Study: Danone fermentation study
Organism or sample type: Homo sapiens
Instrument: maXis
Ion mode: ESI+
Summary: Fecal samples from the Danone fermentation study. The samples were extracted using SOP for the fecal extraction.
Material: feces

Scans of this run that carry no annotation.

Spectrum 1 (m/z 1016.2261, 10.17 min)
1016.227 100
679.458 38
911.623 36
795.545 36
1013.746 32
505.324 30
99.081 29
621.417 28
81.032 26
680.459 22

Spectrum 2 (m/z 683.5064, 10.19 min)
366.139 100
87.044 85
365.135 77
505.339 77
338.106 71
117.091 65
389.253 64
99.080 63
621.419 62
467.310 60

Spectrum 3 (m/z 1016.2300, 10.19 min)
1016.224 100
795.543 29
87.045 27
679.463 23
505.330 19
911.627 19
621.443 19
995.200 18
737.516 18
117.093 16

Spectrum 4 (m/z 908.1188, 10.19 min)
908.120 100
905.638 27
905.141 25
884.615 11
885.122 7
905.694 6
906.123 6
904.634 6
353.232 6
337.117 5

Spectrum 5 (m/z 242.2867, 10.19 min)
242.283 100
85.100 14
90.975 7
210.882 4
92.948 3
106.938 3

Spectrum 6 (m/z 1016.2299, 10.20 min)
1016.230 100
87.044 42
795.546 38
911.622 24
737.503 20
679.462 17
331.206 17
447.292 15
853.582 15
995.673 14

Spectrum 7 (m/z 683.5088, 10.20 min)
366.139 100
267.179 68
389.250 67
621.418 58
563.378 54
679.463 52
117.091 49
87.044 47
447.295 47
247.831 46

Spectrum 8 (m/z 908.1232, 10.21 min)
908.120 100
905.640 38
905.135 21
903.629 9
497.333 8
906.126 8
99.079 7
904.122 7
101.071 6
821.031 6

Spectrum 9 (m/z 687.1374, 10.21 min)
687.138 100
685.485 6
685.149 4
685.434 4
305.872 3
679.465 3
467.308 3
117.090 3
247.829 3
447.289 2

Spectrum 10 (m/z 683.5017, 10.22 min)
679.466 100
447.294 100
366.139 98
337.103 80
99.080 76
365.132 75
267.177 71
680.462 65
409.269 64
247.832 64

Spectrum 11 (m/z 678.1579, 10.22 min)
365.137 100
337.104 41
366.136 20
467.309 14
117.090 12
409.266 10
99.080 10
389.248 7
267.179 6
496.336 6

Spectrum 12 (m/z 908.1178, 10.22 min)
908.118 100
905.642 41
905.146 39
906.142 19
157.123 13
87.043 12
861.271 10
903.632 10
737.522 8
885.098 7

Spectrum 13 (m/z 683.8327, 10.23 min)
679.462 100
505.333 81
117.091 78
467.310 58
267.177 58
186.125 57
621.421 55
563.376 54
447.295 54
366.140 50

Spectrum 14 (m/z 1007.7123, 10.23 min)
1003.690 100
1004.186 85
1004.687 55
117.089 33
1005.202 32
87.042 28
233.173 27
157.123 24
795.554 21
302.208 18

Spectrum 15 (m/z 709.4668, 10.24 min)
365.135 100
687.134 47
686.807 42
687.473 41
366.137 18
707.493 16
687.820 11
706.479 10
706.130 8
367.146 7

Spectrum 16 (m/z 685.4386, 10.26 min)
685.437 100
679.468 5
117.090 4
447.293 4
267.178 4
305.871 3
273.187 3
438.287 3
563.379 3
621.418 3

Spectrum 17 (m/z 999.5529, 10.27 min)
337.104 100
685.440 17
338.108 15
686.433 8
339.116 3

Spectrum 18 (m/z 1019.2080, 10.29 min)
1019.209 100
1017.685 13
1016.739 10
1016.230 9
1017.234 6
737.500 3
795.545 2
563.380 2
911.623 2
621.418 2

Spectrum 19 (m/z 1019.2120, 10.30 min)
1019.211 100
1016.735 13
1016.231 11
1017.682 10
1017.231 7
795.544 3
679.456 2
853.595 2
621.422 2
737.504 2

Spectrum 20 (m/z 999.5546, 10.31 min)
337.105 100
685.438 20
338.107 19
686.438 8
687.438 5
999.553 5
339.113 4
117.091 2

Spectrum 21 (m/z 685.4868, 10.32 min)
679.462 100
267.177 78
247.831 67
563.374 55
621.420 54
447.295 53
99.081 52
117.091 50
505.335 50
186.123 46

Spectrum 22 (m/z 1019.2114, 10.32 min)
1019.210 100
1016.735 9
1016.228 8
1017.685 7
1017.234 6
737.504 3
853.594 2
795.540 2
505.336 2
621.414 2

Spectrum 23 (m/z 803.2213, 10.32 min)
803.225 100
801.568 21
801.244 15
800.556 12
117.089 7
800.886 7
81.032 6
115.074 5
438.285 5
525.351 5

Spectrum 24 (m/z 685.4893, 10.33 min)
679.464 100
117.090 68
99.080 61
563.378 60
247.830 56
467.310 56
447.294 55
267.177 53
325.218 53
496.330 50

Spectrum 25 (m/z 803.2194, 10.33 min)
803.221 100
801.568 22
801.236 15
800.553 9
687.137 4
795.554 4
787.531 4
687.498 3
801.674 3
496.337 3

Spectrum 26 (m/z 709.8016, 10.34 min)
365.137 100
687.139 92
686.806 87
687.477 44
687.805 35
366.140 26
706.822 25
706.480 23
706.147 22
688.137 11

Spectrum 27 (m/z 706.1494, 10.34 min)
365.136 100
686.806 60
687.136 57
687.471 40
706.146 39
687.813 23
366.137 14
704.471 11
704.159 8
445.282 6

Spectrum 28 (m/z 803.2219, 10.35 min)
803.223 100
801.571 22
801.234 19
800.568 5
244.169 5
800.890 5
554.880 4
117.092 4
363.922 4
795.540 4

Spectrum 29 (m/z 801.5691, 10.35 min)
801.575 100
795.550 31
87.044 30
554.374 27
525.357 25
612.409 24
81.029 22
679.456 22
687.145 19
800.021 19

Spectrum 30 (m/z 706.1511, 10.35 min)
365.135 100
706.151 56
686.807 49
687.143 43
687.478 29
366.140 22
704.476 16
687.804 11
704.155 9
437.282 5
